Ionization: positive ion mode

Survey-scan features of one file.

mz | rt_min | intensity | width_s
111.522 | 9.48 | 1.8e1 | 7
113.964 | 9.49 | 6.4e1 | 25
112.951 | 9.51 | 1.5e1 | 4
114.967 | 9.51 | 1.3e1 | 4
241.889 | 9.53 | 1.6e1 | 3
156.977 | 9.54 | 1.4e1 | 4
128.951 | 9.55 | 6.8e1 | 50
145.931 | 9.56 | 1.5e1 | 9
130.965 | 9.56 | 5.4e1 | 29
112.961 | 9.58 | 2.1e1 | 3
110.017 | 9.60 | 4.4e1 | 63
140.997 | 9.60 | 1.8e1 | 6
111.982 | 9.62 | 2.6e1 | 8
111.516 | 9.62 | 1.9e1 | 6
100.508 | 9.66 | 3.6e1 | 20
171.990 | 9.66 | 1.3e1 | 7
114.964 | 9.67 | 1.1e1 | 5
141.958 | 9.68 | 6.3e1 | 21
169.977 | 9.72 | 1.9e1 | 6
156.969 | 9.72 | 1.1e1 | 4
112.962 | 9.72 | 1.6e1 | 5
139.984 | 9.73 | 2.8e1 | 9
113.018 | 9.75 | 1.0e1 | 9
186.957 | 9.77 | 5.2e1 | 25
143.957 | 9.78 | 2.2e1 | 4
171.995 | 9.78 | 1.2e1 | 6
111.983 | 9.78 | 2.3e1 | 5
333.201 | 9.79 | 1.1e1 | 4
165.988 | 9.80 | 1.0e1 | 6
143.961 | 9.81 | 2.1e1 | 5
142.959 | 9.81 | 1.1e1 | 4
115.962 | 9.82 | 2.5e1 | 6
130.966 | 9.84 | 5.8e1 | 16
100.506 | 9.84 | 3.4e1 | 13
112.516 | 9.84 | 1.5e1 | 5
112.957 | 9.85 | 2.1e1 | 8
169.978 | 9.85 | 1.8e1 | 9
114.967 | 9.88 | 1.3e1 | 5
126.957 | 9.89 | 1.0e1 | 4
113.015 | 9.90 | 1.2e1 | 17
241.884 | 9.91 | 1.5e1 | 3
141.959 | 9.92 | 5.2e1 | 9
145.932 | 9.95 | 1.4e1 | 7
165.986 | 9.95 | 1.1e1 | 3
140.992 | 9.96 | 1.3e1 | 11
303.882 | 9.97 | 1.0e1 | 4
111.982 | 9.98 | 2.1e1 | 11
114.973 | 10.01 | 1.0e1 | 3
130.968 | 10.04 | 4.5e1 | 4
184.983 | 10.05 | 2.0e1 | 12
156.966 | 10.05 | 1.0e1 | 5
143.960 | 10.05 | 2.2e1 | 6
100.508 | 10.07 | 3.0e1 | 24
117.958 | 10.07 | 2.1e1 | 6
157.999 | 10.07 | 1.3e1 | 11
460.261 | 10.08 | 1.5e1 | 6
415.214 | 10.11 | 2.4e1 | 10
130.965 | 10.14 | 4.7e1 | 10
100.011 | 10.15 | 1.1e1 | 5
112.514 | 10.16 | 1.5e1 | 8
111.983 | 10.16 | 1.8e1 | 7
113.964 | 10.17 | 6.8e1 | 108
460.261 | 10.17 | 1.5e1 | 3
694.385 | 10.18 | 2.7e1 | 6
154.990 | 10.18 | 2.5e1 | 17
346.287 | 10.18 | 1.3e1 | 2
114.966 | 10.18 | 1.2e1 | 4
117.959 | 10.19 | 1.2e1 | 9
153.983 | 10.19 | 1.1e1 | 2
446.260 | 10.20 | 1.9e1 | 5
169.976 | 10.20 | 1.5e1 | 10
171.989 | 10.20 | 1.3e1 | 6
659.354 | 10.21 | 1.7e1 | 5
731.288 | 10.21 | 1.4e1 | 8
366.152 | 10.23 | 1.2e1 | 5
157.085 | 10.23 | 1.1e1 | 3
368.140 | 10.23 | 1.0e1 | 9
139.985 | 10.24 | 3.1e1 | 4
354.276 | 10.24 | 1.8e1 | 6
159.961 | 10.25 | 1.3e1 | 5
337.234 | 10.26 | 3.2e1 | 7
497.299 | 10.27 | 2.6e1 | 8
730.271 | 10.27 | 1.9e1 | 5
366.137 | 10.29 | 1.1e1 | 5
112.514 | 10.30 | 2.0e1 | 7
186.959 | 10.31 | 5.8e1 | 9
141.956 | 10.31 | 5.3e1 | 5
114.970 | 10.31 | 1.2e1 | 5
337.229 | 10.33 | 3.0e1 | 9
113.016 | 10.34 | 1.5e1 | 7
101.068 | 10.34 | 1.2e1 | 6
241.879 | 10.36 | 1.7e1 | 11
171.988 | 10.36 | 1.3e1 | 5
111.980 | 10.37 | 1.7e1 | 5
110.017 | 10.38 | 3.9e1 | 87
140.992 | 10.38 | 1.5e1 | 7
156.992 | 10.39 | 1.4e1 | 3
659.359 | 10.40 | 2.2e1 | 10
112.513 | 10.41 | 1.5e1 | 5
519.323 | 10.42 | 5.8e1 | 7
694.391 | 10.42 | 4.4e1 | 4
111.519 | 10.42 | 3.1e1 | 14
731.282 | 10.43 | 2.8e1 | 8
258.885 | 10.43 | 1.7e1 | 9
169.976 | 10.44 | 1.4e1 | 4
101.066 | 10.44 | 1.1e1 | 5
130.965 | 10.45 | 3.8e1 | 21
367.639 | 10.45 | 1.1e1 | 4
186.959 | 10.46 | 5.0e1 | 17
169.981 | 10.46 | 1.5e1 | 5
112.959 | 10.48 | 1.5e1 | 7
113.017 | 10.49 | 1.4e1 | 3
367.146 | 10.49 | 2.8e1 | 2
695.390 | 10.49 | 2.5e1 | 3
157.996 | 10.49 | 1.1e1 | 7
241.880 | 10.50 | 2.2e1 | 4
261.223 | 10.50 | 2.2e1 | 6
498.299 | 10.50 | 1.4e1 | 5
694.396 | 10.51 | 5.8e1 | 4
171.997 | 10.51 | 1.1e1 | 4
732.282 | 10.51 | 1.0e1 | 6
139.986 | 10.52 | 3.5e1 | 11
700.353 | 10.52 | 3.0e1 | 4
154.991 | 10.52 | 2.3e1 | 4
100.010 | 10.53 | 1.2e1 | 12
128.951 | 10.54 | 5.1e1 | 23
101.073 | 10.54 | 1.3e1 | 4
113.015 | 10.55 | 1.4e1 | 6
477.277 | 10.56 | 2.9e1 | 4
112.515 | 10.56 | 1.6e1 | 4
171.992 | 10.56 | 1.2e1 | 2
142.989 | 10.56 | 1.1e1 | 3
140.994 | 10.57 | 2.2e1 | 5
540.297 | 10.57 | 1.8e1 | 4
182.991 | 10.58 | 1.1e1 | 4
492.264 | 10.60 | 1.9e1 | 3
115.965 | 10.62 | 3.0e1 | 41
335.257 | 10.64 | 2.4e1 | 5
159.967 | 10.64 | 1.4e1 | 6
261.218 | 10.65 | 1.1e1 | 3
139.990 | 10.65 | 3.0e1 | 6
540.305 | 10.65 | 1.7e1 | 5
258.885 | 10.65 | 1.2e1 | 4
157.083 | 10.65 | 1.1e1 | 4
141.960 | 10.67 | 5.7e1 | 24
241.882 | 10.67 | 1.9e1 | 4
492.257 | 10.67 | 1.6e1 | 4
694.397 | 10.68 | 3.7e1 | 8
700.349 | 10.72 | 1.9e1 | 5
186.957 | 10.73 | 5.0e1 | 8
154.987 | 10.74 | 2.1e1 | 11
699.355 | 10.75 | 5.5e1 | 5
130.966 | 10.75 | 3.9e1 | 25
115.962 | 10.75 | 3.0e1 | 15
335.253 | 10.75 | 1.9e1 | 3
694.390 | 10.76 | 3.1e1 | 2
112.513 | 10.76 | 1.2e1 | 6
353.262 | 10.76 | 6.2e1 | 7
100.510 | 10.76 | 3.3e1 | 4
730.280 | 10.76 | 2.8e1 | 5
171.992 | 10.78 | 1.0e1 | 10
140.989 | 10.80 | 2.1e1 | 4
165.984 | 10.80 | 1.3e1 | 3
111.520 | 10.82 | 2.4e1 | 3
112.519 | 10.83 | 1.7e1 | 7
113.016 | 10.84 | 1.3e1 | 5
186.955 | 10.85 | 4.1e1 | 4
159.963 | 10.85 | 1.1e1 | 4
476.276 | 10.86 | 6.9e1 | 11
182.976 | 10.90 | 2.3e1 | 5
100.009 | 10.93 | 1.0e1 | 5
101.070 | 10.94 | 1.6e1 | 15
140.994 | 10.95 | 1.9e1 | 7
145.926 | 10.96 | 1.1e1 | 6
128.950 | 10.97 | 4.1e1 | 34
139.987 | 10.97 | 3.9e1 | 30
115.964 | 10.97 | 2.5e1 | 4
159.968 | 10.97 | 1.2e1 | 8
141.990 | 10.98 | 1.7e1 | 4
165.983 | 10.98 | 1.1e1 | 4
112.515 | 11.00 | 1.8e1 | 4
154.989 | 11.01 | 1.9e1 | 7
169.979 | 11.03 | 1.6e1 | 8
156.965 | 11.03 | 1.1e1 | 5
337.267 | 11.04 | 1.4e1 | 3
478.286 | 11.05 | 6.9e1 | 2
113.010 | 11.05 | 1.5e1 | 4
165.984 | 11.05 | 1.1e1 | 4
172.974 | 11.05 | 1.0e1 | 3
115.965 | 11.06 | 2.8e1 | 17
559.173 | 11.06 | 1.0e1 | 6
101.067 | 11.08 | 1.8e1 | 16
527.231 | 11.09 | 3.2e1 | 6
111.519 | 11.09 | 3.1e1 | 16
169.975 | 11.10 | 1.1e1 | 4
480.283 | 11.11 | 1.1e1 | 4
117.958 | 11.12 | 1.5e1 | 8
542.326 | 11.13 | 1.5e1 | 3
111.983 | 11.13 | 1.3e1 | 3
141.957 | 11.14 | 5.5e1 | 3
143.959 | 11.14 | 3.0e1 | 8
113.013 | 11.14 | 1.4e1 | 3
522.337 | 11.14 | 2.2e1 | 6
100.009 | 11.15 | 1.4e1 | 8
184.985 | 11.17 | 2.7e1 | 9
112.958 | 11.17 | 1.5e1 | 10
559.164 | 11.17 | 1.2e1 | 3
141.961 | 11.18 | 4.9e1 | 3
140.995 | 11.20 | 2.2e1 | 13
130.965 | 11.20 | 3.0e1 | 10
141.963 | 11.22 | 5.3e1 | 5
117.955 | 11.23 | 1.3e1 | 3
112.515 | 11.24 | 2.1e1 | 34
165.985 | 11.24 | 1.0e1 | 5
186.961 | 11.25 | 4.4e1 | 4
633.199 | 11.26 | 1.2e1 | 3
337.279 | 11.27 | 1.7e1 | 3
527.237 | 11.29 | 3.9e1 | 4
130.969 | 11.30 | 2.7e1 | 8
580.274 | 11.30 | 1.4e1 | 5
143.957 | 11.31 | 3.1e1 | 4
334.249 | 11.32 | 3.5e1 | 9
241.877 | 11.32 | 1.9e1 | 5
506.244 | 11.34 | 1.0e1 | 9
112.952 | 11.35 | 1.5e1 | 8
412.209 | 11.35 | 1.2e1 | 5
128.948 | 11.36 | 2.9e1 | 6
528.231 | 11.36 | 1.7e1 | 6
243.888 | 11.36 | 1.0e1 | 7
169.983 | 11.37 | 1.4e1 | 7
487.241 | 11.38 | 5.8e1 | 11
505.252 | 11.38 | 3.8e1 | 15
469.230 | 11.38 | 3.5e1 | 4
470.225 | 11.38 | 1.7e1 | 5
243.879 | 11.38 | 1.4e1 | 7
145.925 | 11.38 | 1.1e1 | 6
111.981 | 11.39 | 1.2e1 | 4
115.965 | 11.40 | 2.8e1 | 12
112.519 | 11.40 | 1.5e1 | 6
488.255 | 11.40 | 1.5e1 | 4
158.004 | 11.41 | 1.1e1 | 9
169.979 | 11.42 | 1.4e1 | 6
632.172 | 11.42 | 1.2e1 | 3
537.302 | 11.42 | 4.3e1 | 4
579.274 | 11.43 | 4.4e1 | 9
542.311 | 11.43 | 2.9e1 | 8
528.239 | 11.43 | 1.5e1 | 3
497.313 | 11.43 | 1.4e1 | 3
100.009 | 11.43 | 1.3e1 | 10
335.253 | 11.44 | 6.9e1 | 7
635.203 | 11.44 | 1.5e1 | 4
117.960 | 11.45 | 1.2e1 | 5
101.070 | 11.46 | 1.6e1 | 7
602.261 | 11.47 | 1.1e1 | 3
184.987 | 11.48 | 2.9e1 | 5
537.297 | 11.50 | 4.5e1 | 8
223.986 | 11.52 | 1.2e1 | 5
130.965 | 11.53 | 3.3e1 | 10
111.983 | 11.53 | 1.6e1 | 5
126.965 | 11.53 | 1.0e1 | 7
542.323 | 11.54 | 2.3e1 | 8
241.883 | 11.54 | 2.2e1 | 11
452.243 | 11.55 | 1.7e1 | 5
288.632 | 11.56 | 1.1e1 | 5
169.975 | 11.56 | 1.0e1 | 10
527.231 | 11.57 | 2.2e1 | 4
156.985 | 11.57 | 1.3e1 | 5
115.965 | 11.58 | 2.5e1 | 5
182.965 | 11.58 | 2.3e1 | 7
335.254 | 11.58 | 6.5e1 | 8
530.245 | 11.58 | 1.0e1 | 5
353.264 | 11.60 | 3.6e1 | 4
334.239 | 11.60 | 1.3e1 | 6
469.230 | 11.61 | 3.4e1 | 8
507.278 | 11.61 | 1.9e1 | 5
488.244 | 11.61 | 1.5e1 | 5
354.267 | 11.62 | 1.4e1 | 6
184.982 | 11.63 | 3.3e1 | 4
141.959 | 11.64 | 5.9e1 | 12
186.961 | 11.64 | 4.9e1 | 10
479.298 | 11.64 | 4.5e1 | 4
100.507 | 11.64 | 4.2e1 | 67
143.958 | 11.64 | 3.9e1 | 12
101.069 | 11.64 | 1.4e1 | 6
102.031 | 11.64 | 1.1e1 | 6
487.239 | 11.65 | 5.8e1 | 13
336.260 | 11.66 | 2.2e1 | 5
529.250 | 11.67 | 2.6e1 | 6
507.268 | 11.67 | 2.2e1 | 4
140.955 | 11.67 | 1.1e1 | 6
223.979 | 11.68 | 1.6e1 | 4
142.992 | 11.68 | 1.1e1 | 6
527.231 | 11.69 | 3.0e1 | 5
489.247 | 11.69 | 1.7e1 | 6
112.519 | 11.69 | 1.9e1 | 11
335.258 | 11.70 | 7.1e1 | 15
579.284 | 11.70 | 2.2e1 | 15
597.291 | 11.71 | 1.2e1 | 3
182.967 | 11.72 | 3.2e1 | 6
496.342 | 11.73 | 1.7e1 | 3
537.303 | 11.74 | 4.2e1 | 3
112.960 | 11.74 | 1.3e1 | 3
137.956 | 11.75 | 1.0e1 | 5
140.995 | 11.75 | 2.4e1 | 28
112.515 | 11.75 | 2.2e1 | 17
130.966 | 11.76 | 2.6e1 | 27
532.342 | 11.76 | 1.3e1 | 3
353.261 | 11.77 | 3.9e1 | 9
337.269 | 11.78 | 2.1e1 | 3
111.981 | 11.79 | 1.4e1 | 12
140.961 | 11.80 | 1.2e1 | 4
597.295 | 11.81 | 1.5e1 | 6
117.960 | 11.81 | 1.4e1 | 3
279.233 | 11.82 | 3.2e1 | 5
144.976 | 11.82 | 1.2e1 | 3
223.992 | 11.83 | 1.1e1 | 3
143.954 | 11.84 | 2.9e1 | 5
113.014 | 11.84 | 2.1e1 | 8
140.956 | 11.84 | 1.6e1 | 6
528.412 | 11.84 | 1.4e1 | 3
111.519 | 11.85 | 3.7e1 | 41
158.962 | 11.86 | 6.5e1 | 11
125.965 | 11.86 | 1.2e1 | 3
523.264 | 11.86 | 1.1e1 | 4
100.008 | 11.88 | 1.2e1 | 3
314.231 | 11.88 | 1.1e1 | 3
117.956 | 11.88 | 1.0e1 | 3
141.957 | 11.89 | 5.0e1 | 8
113.018 | 11.91 | 2.5e1 | 8
154.986 | 11.91 | 1.7e1 | 3
110.017 | 11.91 | 4.6e1 | 38
143.960 | 11.91 | 3.8e1 | 15
440.355 | 11.91 | 3.0e1 | 8
140.993 | 11.92 | 2.9e1 | 8
145.955 | 11.92 | 2.2e1 | 4
423.331 | 11.92 | 1.8e1 | 4
424.353 | 11.92 | 1.6e1 | 5
619.288 | 11.92 | 1.5e1 | 4
459.333 | 11.92 | 1.3e1 | 5
101.507 | 11.92 | 1.0e1 | 4
313.235 | 11.93 | 5.4e1 | 5
380.322 | 11.93 | 1.4e1 | 5
313.906 | 11.94 | 1.0e1 | 5
139.987 | 11.95 | 6.0e1 | 40
141.954 | 11.95 | 4.4e1 | 4
269.207 | 11.96 | 1.6e1 | 4
154.963 | 11.96 | 1.2e1 | 3
145.958 | 11.97 | 1.7e1 | 4
184.984 | 11.97 | 4.7e1 | 15
182.959 | 11.97 | 2.9e1 | 5
522.280 | 11.97 | 2.9e1 | 5
415.299 | 11.97 | 2.2e1 | 5
128.952 | 11.99 | 2.9e1 | 9
291.251 | 11.99 | 1.9e1 | 4
156.989 | 11.99 | 1.3e1 | 7
111.982 | 11.99 | 1.0e1 | 3
157.999 | 12.00 | 1.4e1 | 4
358.262 | 12.02 | 2.4e1 | 7
113.964 | 12.02 | 5.1e1 | 28
165.985 | 12.02 | 2.1e1 | 7
498.391 | 12.02 | 1.5e1 | 4
415.304 | 12.05 | 3.7e1 | 5
223.989 | 12.05 | 1.8e1 | 5
440.361 | 12.06 | 3.7e1 | 8
327.256 | 12.06 | 2.3e1 | 6
184.987 | 12.07 | 5.1e1 | 4
410.344 | 12.08 | 2.1e1 | 4
158.961 | 12.09 | 5.9e1 | 27
137.965 | 12.09 | 1.3e1 | 6
498.382 | 12.10 | 2.2e1 | 4
379.308 | 12.11 | 3.6e1 | 5
140.992 | 12.12 | 2.8e1 | 7
141.983 | 12.12 | 2.7e1 | 7
243.879 | 12.12 | 1.4e1 | 4
314.237 | 12.13 | 1.7e1 | 3
446.312 | 12.13 | 1.8e1 | 5
101.075 | 12.13 | 1.8e1 | 6
358.263 | 12.14 | 2.7e1 | 7
113.014 | 12.15 | 2.2e1 | 12
440.351 | 12.16 | 3.6e1 | 9
327.249 | 12.16 | 2.9e1 | 7
402.290 | 12.16 | 2.6e1 | 7
145.952 | 12.16 | 1.8e1 | 11
393.324 | 12.16 | 1.2e1 | 4
126.958 | 12.16 | 1.0e1 | 7
335.273 | 12.17 | 6.9e1 | 8
336.284 | 12.18 | 2.0e1 | 5
128.947 | 12.19 | 2.4e1 | 5
101.009 | 12.19 | 1.3e1 | 10
424.354 | 12.19 | 1.3e1 | 3
141.957 | 12.20 | 4.8e1 | 4
113.012 | 12.21 | 2.4e1 | 4
415.296 | 12.22 | 3.8e1 | 9
101.069 | 12.22 | 1.9e1 | 11
154.968 | 12.22 | 1.9e1 | 6
108.958 | 12.23 | 1.7e1 | 5
115.964 | 12.24 | 2.9e1 | 13
157.086 | 12.24 | 1.2e1 | 4
371.278 | 12.24 | 4.2e1 | 15
111.519 | 12.25 | 5.3e1 | 30
